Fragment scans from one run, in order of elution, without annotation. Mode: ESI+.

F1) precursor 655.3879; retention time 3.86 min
89.065 2
133.094 2
177.122 1
261.146 1
305.175 1
311.100 1
338.125 1
349.204 1
393.232 1
437.258 1
481.288 1
525.317 1
630.365 1
652.379 26
652.882 15
653.382 8
653.883 2
655.388 100

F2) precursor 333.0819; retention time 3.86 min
81.074 7
95.091 11
105.039 43
107.055 8
137.067 8
149.068 97
150.072 11
151.047 17
152.068 8
155.048 10
166.098 10
169.095 9
173.059 24
181.057 16
191.071 28
192.110 8
197.020 19
207.046 8
209.081 75
214.931 8
215.034 23
233.098 13
243.126 7
247.099 9
250.955 11
251.106 26
257.142 12
265.154 8
267.172 18
285.080 8
285.138 14
317.194 8
327.156 17
331.172 13
331.220 9
333.083 100

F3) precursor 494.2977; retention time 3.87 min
73.033 3
80.060 5
89.064 9
124.088 3
133.094 8
137.068 3
144.085 3
149.068 2
168.113 2
177.120 3
180.112 11
184.086 6
215.036 3
217.097 2
225.060 2
233.085 2
249.166 3
251.093 4
259.104 4
267.070 3
267.171 5
277.111 6
281.154 2
285.082 3
285.116 2
311.100 4
385.070 3
396.349 3
397.041 2
469.282 2
474.383 7
477.265 2
491.290 14
491.790 7
492.284 10
494.298 100

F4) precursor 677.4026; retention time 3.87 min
89.064 1
133.094 2
177.122 1
217.116 1
261.146 1
305.176 1
333.081 1
335.201 1
349.202 1
351.234 1
365.159 1
365.216 1
367.229 1
393.231 1
437.259 1
481.289 1
525.316 1
569.344 1
652.378 1
674.394 26
674.896 18
675.396 8
675.897 3
677.403 100

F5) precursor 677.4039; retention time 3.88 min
89.065 2
133.093 3
177.122 1
261.147 1
305.175 1
349.202 1
351.234 1
365.157 1
367.229 1
393.232 1
437.262 2
481.288 1
525.319 1
569.348 1
652.376 1
652.883 1
674.395 28
674.896 20
675.398 10
675.899 3
677.404 100

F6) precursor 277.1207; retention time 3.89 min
91.061 5
105.039 12
105.076 5
107.055 24
107.090 6
109.108 5
123.089 7
132.092 5
147.091 6
150.103 5
158.937 5
173.060 9
187.082 7
189.035 12
191.070 11
193.052 9
199.090 5
207.044 37
208.049 6
209.081 30
211.088 10
215.038 5
225.057 50
225.105 5
226.060 6
229.079 12
232.179 9
234.966 27
237.107 7
243.068 7
250.952 5
252.975 11
260.166 11
269.081 5
275.191 14
277.121 100

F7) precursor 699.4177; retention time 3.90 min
87.049 1
89.065 2
133.094 3
155.079 1
177.123 1
261.147 1
287.164 1
305.175 1
349.203 1
351.233 1
393.232 2
437.260 2
481.289 2
525.319 1
569.348 1
696.409 30
696.911 20
697.412 11
697.914 4
699.418 100

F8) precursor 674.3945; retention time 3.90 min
87.049 3
89.065 11
111.050 2
113.066 1
133.094 15
137.069 1
155.081 2
175.107 1
177.122 6
199.107 2
217.118 2
243.136 2
261.146 3
287.166 2
305.175 4
323.165 1
331.193 2
335.205 3
349.203 6
351.195 2
351.234 4
363.196 1
365.159 2
375.226 1
377.161 9
393.233 6
437.262 8
438.266 2
481.289 7
482.291 1
525.318 6
569.344 3
652.386 2
652.881 1
653.378 2
674.395 100

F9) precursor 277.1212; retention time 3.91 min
105.078 8
107.055 20
107.094 5
109.106 6
123.088 7
129.077 5
130.073 9
133.074 11
145.073 6
146.104 6
147.123 6
149.105 8
150.101 12
159.097 5
173.061 8
185.087 6
188.081 9
189.034 15
191.069 6
198.939 6
207.046 33
208.050 6
209.082 15
215.036 7
216.954 9
225.057 44
226.059 5
229.078 8
231.068 5
234.965 37
235.962 5
252.976 9
260.166 19
263.228 6
275.190 19
277.121 100

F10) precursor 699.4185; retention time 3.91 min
89.065 2
133.094 3
177.123 1
217.119 1
261.147 1
305.175 1
349.205 1
393.233 2
437.262 2
481.289 2
525.318 1
569.346 1
674.394 1
696.410 27
696.912 20
697.412 10
697.915 3
699.419 100

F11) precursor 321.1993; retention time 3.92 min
83.091 13
105.039 2
105.075 1
107.055 3
107.091 2
108.087 74
109.091 6
122.104 2
126.099 31
127.100 2
132.088 2
134.104 6
136.084 72
137.087 8
148.086 2
150.100 100
151.104 7
168.112 74
169.116 7
178.097 34
179.100 4
194.095 2
194.132 2
196.108 24
197.113 2
207.046 2
215.035 1
233.179 11
261.176 9
275.191 8
285.178 2
293.204 4
303.187 4
305.190 2
306.224 2
319.171 10

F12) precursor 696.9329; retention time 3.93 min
87.049 14
89.065 63
133.094 100
137.067 8
155.081 10
177.122 39
199.107 10
217.116 17
239.163 8
243.135 11
261.146 25
287.166 12
305.176 26
323.165 20
331.194 9
349.203 29
351.234 8
367.230 8
375.213 20
377.160 13
393.232 39
394.236 10
419.249 7
437.261 49
438.267 7
481.290 54
482.294 14
525.319 33
526.321 10
569.345 21
570.351 8
613.375 9
674.399 11
695.418 12

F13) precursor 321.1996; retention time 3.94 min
81.074 3
83.091 19
107.055 4
108.061 3
108.087 82
109.091 7
122.104 6
126.099 36
134.104 8
135.088 4
136.084 84
137.066 3
137.088 5
150.101 100
151.103 9
168.112 78
169.114 6
178.096 42
179.101 3
196.109 28
203.073 3
233.179 9
241.090 4
259.099 10
261.175 7
275.191 9
277.114 10
285.175 3
293.203 3
303.189 3
305.082 3
306.227 4
307.258 3
317.108 2
319.170 13
319.224 3

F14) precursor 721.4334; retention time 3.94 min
89.065 2
133.094 4
177.123 1
217.117 1
243.137 1
261.147 1
287.166 1
305.177 2
331.193 1
349.205 2
393.232 2
437.261 2
481.288 2
482.292 1
525.319 2
569.346 1
613.377 1
718.424 28
718.927 20
719.427 10
719.926 4
721.434 100

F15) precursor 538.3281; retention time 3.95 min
89.065 6
102.074 2
126.099 1
133.094 7
134.097 1
144.087 1
166.101 1
177.124 3
180.112 4
181.059 1
181.117 1
188.114 1
207.068 1
221.151 1
233.086 1
251.095 2
258.200 1
259.100 1
277.112 4
281.189 1
283.103 1
283.168 1
301.112 1
309.183 1
321.142 1
335.199 1
337.124 3
339.169 1
377.161 2
479.272 1
523.292 1
535.321 11
535.822 7
536.322 5
536.818 2
538.328 100

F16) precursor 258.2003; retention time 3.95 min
91.060 4
95.091 5
105.076 3
107.056 4
121.071 15
135.088 4
144.066 5
145.073 4
147.089 54
148.093 4
155.046 4
155.115 5
159.091 26
161.105 4
171.091 34
172.094 7
173.105 12
185.062 8
189.053 4
198.117 12
199.123 4
203.071 14
209.083 4
212.213 4
213.140 100
214.145 19
215.034 4
215.156 71
216.161 9
223.077 4
229.173 8
234.966 10
241.090 14
241.173 6
252.979 3
258.201 87

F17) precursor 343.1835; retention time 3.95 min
93.076 14
95.055 11
95.091 10
105.039 64
109.106 9
119.092 12
123.086 12
125.103 11
133.110 11
135.089 9
137.067 13
139.123 10
149.108 12
161.072 10
161.105 9
163.086 100
163.121 12
164.088 14
203.077 13
209.210 9
241.091 22
243.104 16
259.100 55
261.116 17
265.158 13
277.112 59
281.087 12
299.099 21
305.082 27
315.067 11
317.111 20
323.093 44
341.181 9
341.216 16
341.266 12
343.183 30

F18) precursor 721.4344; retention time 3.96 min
87.049 1
89.065 4
111.051 1
133.095 5
134.098 1
144.085 1
175.107 1
177.124 2
199.109 1
217.119 1
261.147 1
287.166 1
305.176 2
331.195 1
349.204 2
393.231 2
419.252 1
437.261 3
438.265 1
481.289 3
482.289 1
525.319 3
526.323 1
569.346 2
613.377 1
697.403 1
718.425 26
718.927 19
719.430 9
719.932 3
721.435 100

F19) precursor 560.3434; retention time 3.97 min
89.065 2
133.094 4
144.086 3
166.100 2
177.123 3
188.115 1
221.151 1
277.115 1
337.123 2
375.212 1
535.322 1
557.334 9
557.837 5
558.336 3
558.835 1
560.344 100

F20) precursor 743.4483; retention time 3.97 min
87.050 1
89.065 3
133.094 5
144.086 1
155.079 1
177.124 2
217.118 1
243.136 1
261.147 1
287.167 1
305.176 1
349.204 2
393.233 2
437.261 2
438.264 1
481.290 3
482.293 1
525.320 2
526.326 1
569.348 2
613.373 1
740.440 25
740.943 20
741.444 10
741.947 3
743.449 100

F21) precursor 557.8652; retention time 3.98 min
89.065 78
124.088 8
133.094 100
134.098 7
144.087 37
155.109 8
166.101 26
177.123 69
180.114 19
188.114 10
221.154 20
233.093 9
249.160 8
259.104 19
277.113 31
335.204 9
337.126 8
347.197 9
349.184 10
349.212 7
375.218 11
385.213 10
554.362 7
555.319 14
555.359 15
556.262 7
556.317 14

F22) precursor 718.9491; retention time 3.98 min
87.049 19
89.065 62
133.094 100
137.069 8
155.080 12
175.108 9
177.123 40
181.061 11
195.135 6
199.108 9
217.117 6
221.150 11
239.163 7
243.137 10
261.147 9
277.109 7
283.192 7
287.164 6
305.178 19
327.222 6
331.193 6
335.204 7
349.205 18
351.240 8
375.222 13
391.231 9
393.232 16
405.208 6
407.226 8
437.262 21
438.265 6
481.291 30
525.318 27
526.324 8
569.347 16
613.371 7

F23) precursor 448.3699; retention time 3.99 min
100.082 2
128.078 8
140.116 1
147.126 2
156.111 2
159.128 1
161.143 6
255.227 5
273.238 12
274.243 3
383.318 2
412.347 2
428.343 12
429.345 3
430.358 100
431.362 32
432.365 4
448.369 6

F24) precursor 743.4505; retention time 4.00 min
87.050 1
89.065 4
111.052 1
133.094 6
134.098 1
137.068 1
177.123 2
199.110 1
217.117 1
221.153 1
261.147 1
287.164 1
305.175 1
349.206 2
375.225 1
393.235 2
437.262 3
463.280 1
481.291 3
482.290 1
525.319 3
526.324 1
569.350 2
570.348 1
613.377 1
657.409 1
740.442 24
740.942 16
741.443 9
741.943 3
743.450 100

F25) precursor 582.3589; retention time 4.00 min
89.065 2
133.094 4
144.087 2
166.101 2
177.124 3
188.115 1
221.153 1
267.174 1
268.097 1
277.116 1
337.127 1
430.360 1
562.407 2
579.350 8
579.850 4
580.354 2
580.419 4
580.851 1
582.359 100

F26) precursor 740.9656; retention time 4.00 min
87.050 16
89.065 65
95.055 7
111.052 12
113.067 7
131.080 10
133.094 100
134.098 8
137.068 11
155.079 8
166.101 6
175.107 9
177.123 41
181.096 8
199.109 6
243.134 7
261.146 12
283.191 9
287.164 10
305.178 13
327.224 10
331.194 12
349.206 19
375.222 7
393.234 18
394.237 7
430.358 9
437.264 32
463.286 8
481.293 33
507.313 7
525.320 30
569.348 22
613.375 10
657.411 7
739.444 9

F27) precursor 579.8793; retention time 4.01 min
89.065 63
102.074 7
124.089 12
133.094 100
134.099 9
144.086 55
166.101 32
177.123 53
178.127 7
180.113 11
188.116 15
221.152 14
251.097 8
267.174 20
268.097 7
277.112 6
337.126 14
351.201 8
391.219 10
430.360 10
523.300 9
562.411 41
563.410 15
577.353 19
578.338 13

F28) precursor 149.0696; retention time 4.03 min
77.044 24
79.005 5
95.055 31
103.063 10
105.041 100
149.067 14

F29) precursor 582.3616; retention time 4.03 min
80.060 2
87.051 2
89.066 11
102.075 3
111.080 2
124.089 4
133.095 19
144.087 3
146.105 2
155.110 3
166.100 2
177.126 8
180.114 3
207.069 2
221.152 2
233.084 2
251.097 3
260.125 2
267.173 6
277.113 2
305.203 2
317.136 3
337.126 4
398.368 2
430.359 5
458.259 2
544.395 3
562.004 2
562.407 17
563.411 5
567.325 3
567.665 2
579.383 12
579.852 6
580.419 26
582.360 100

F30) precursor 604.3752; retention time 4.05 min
89.065 4
133.095 5
144.087 3
166.102 2
177.125 3
188.117 1
221.154 1
337.127 1
601.367 7
601.868 4
602.370 2
602.868 1
604.376 100

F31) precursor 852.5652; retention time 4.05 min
852.566 100

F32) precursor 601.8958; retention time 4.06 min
73.032 9
80.059 6
87.050 9
89.065 72
102.074 15
107.057 6
124.089 18
131.078 6
133.095 100
144.087 21
155.112 10
166.102 19
177.124 47
178.128 5
180.115 13
221.154 12
287.144 5
289.159 10
291.173 7
301.133 8
331.176 6
335.207 9
337.127 15
347.150 5
365.160 5
572.647 5
577.012 7
598.409 7
599.316 11
599.404 18
600.328 8
600.385 12

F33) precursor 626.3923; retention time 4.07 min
89.066 4
133.095 5
144.087 3
166.102 2
177.124 3
188.117 1
210.132 1
221.153 1
301.175 1
343.190 1
344.197 3
345.201 1
468.281 10
469.285 3
470.289 1
541.043 1
593.374 6
594.378 2
595.379 1
623.074 5
623.383 7
623.885 4
624.075 1
624.385 2
624.886 1
626.392 100

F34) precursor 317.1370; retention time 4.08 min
85.034 6
98.982 25
105.041 45
107.057 50
108.060 4
116.995 11
133.074 3
135.007 5
143.010 8
149.070 100
150.073 8
159.007 13
169.075 4
171.010 4
177.020 14
183.009 7
185.054 4
189.020 6
194.058 5
195.033 4
201.021 12
207.032 4
211.092 7
219.032 9
224.075 5
225.104 4
231.034 5
237.045 6
242.088 4
249.047 8
249.097 4
250.105 4
259.108 5
267.054 4
267.108 9
315.198 16

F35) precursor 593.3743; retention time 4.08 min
126.100 2
166.098 3
180.115 2
303.191 2
343.189 13
344.197 25
345.204 47
346.208 8
468.281 6
469.288 6
470.297 100
471.301 23
472.303 2
591.359 1
593.373 11

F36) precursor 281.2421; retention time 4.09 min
95.067 1
96.074 1
105.040 1
107.056 8
109.084 1
151.134 3
152.141 12
153.146 1
165.149 6
166.157 2
179.167 2
197.074 1
211.089 5
212.096 1
235.234 17
236.238 3
263.230 100
264.234 16
265.237 2
281.242 69

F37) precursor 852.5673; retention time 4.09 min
87.050 2
89.066 3
131.078 1
133.095 7
166.102 1
175.107 1
177.125 4
180.117 1
305.180 2
349.208 2
393.234 2
407.234 1
419.255 1
430.360 2
431.365 1
433.250 1
435.266 2
437.265 3
465.284 1
481.296 3
507.322 1
525.324 3
526.325 1
528.238 1
569.357 3
593.369 1
595.394 3
613.385 2
631.248 2
631.324 1
633.328 2
657.414 1
849.514 1
850.518 12
851.021 10
852.568 100

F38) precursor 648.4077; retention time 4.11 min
89.066 4
133.095 5
144.088 5
166.102 3
177.125 4
188.118 2
210.129 1
221.155 1
232.145 1
335.205 1
337.128 3
338.131 1
430.359 1
595.388 1
645.398 9
645.900 5
646.401 3
646.905 1
648.408 100

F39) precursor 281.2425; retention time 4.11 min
95.065 1
96.076 1
107.057 3
107.092 1
109.083 2
151.132 2
152.142 15
153.146 2
165.152 8
166.156 1
179.167 2
183.091 1
191.072 1
193.079 1
195.096 1
197.074 2
207.202 2
209.087 1
211.089 8
212.096 1
221.219 2
225.106 3
235.234 18
236.238 3
239.119 1
263.231 100
264.235 12
265.240 2
279.177 2
279.228 1
281.243 64

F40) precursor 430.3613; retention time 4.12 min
83.091 1
89.066 1
100.082 2
111.089 1
121.111 1
126.100 4
128.079 19
129.082 1
133.097 2
140.116 1
147.128 1
156.115 2
159.128 1
161.145 4
180.117 1
233.094 1
242.087 1
255.229 2
273.241 3
274.245 1
277.111 1
283.110 1
301.116 1
317.169 1
326.180 5
326.682 2
383.153 2
383.199 1
384.157 1
385.219 1
401.166 6
402.172 2
412.351 1
428.264 1
428.344 1
430.362 100

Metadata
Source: Homo sapiens
Instrument: impact
Sample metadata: clinical group: healthy; method: C18 reverse phase, positive ESI, Bruker Maxis Impact; extract: methanol-water (1:1); material: feces
Title: SEED Grants - - Fecal
